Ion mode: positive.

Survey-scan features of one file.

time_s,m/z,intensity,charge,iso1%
305,509.130,3.5e1,-,-
306,100.510,1.3e1,-,-
306,127.039,1.2e1,-,-
306,447.184,1.2e1,-,-
307,442.227,1.5e1,-,-
307,594.273,2.0e1,-,-
307,627.187,1.8e1,-,-
308,569.195,3.8e1,-,-
308,143.961,9.2e0,-,-
309,145.934,1.3e1,-,-
309,139.986,1.1e1,-,-
309,112.017,2.6e1,-,-
309,594.285,1.8e1,-,-
311,142.967,7.1e0,-,-
312,137.988,7.1e0,-,-
313,155.005,2.0e1,-,-
314,159.967,9.1e0,-,-
314,126.956,7.1e0,-,-
314,263.972,2.0e1,-,-
315,186.961,3.2e1,-,-
316,201.014,8.1e0,-,-
316,139.029,8.1e0,-,-
316,155.001,1.8e1,-,-
316,143.959,1.4e1,-,-
317,592.065,5.0e1,-,-
317,110.019,1.8e1,-,-
318,111.987,2.3e1,-,-
318,1530.318,2.2e1,-,-
318,1007.235,1.6e1,-,-
319,182.982,1.5e1,-,-
319,139.986,1.1e1,-,-
319,159.969,1.0e1,-,-
319,497.723,1.0e1,-,-
319,1009.205,9.1e0,-,-
321,191.141,2.0e1,-,-
321,185.987,1.1e1,-,-
321,159.118,1.0e1,-,-
321,112.959,9.1e0,-,-
322,236.940,7.1e0,-,-
323,102.092,2.7e1,-,-
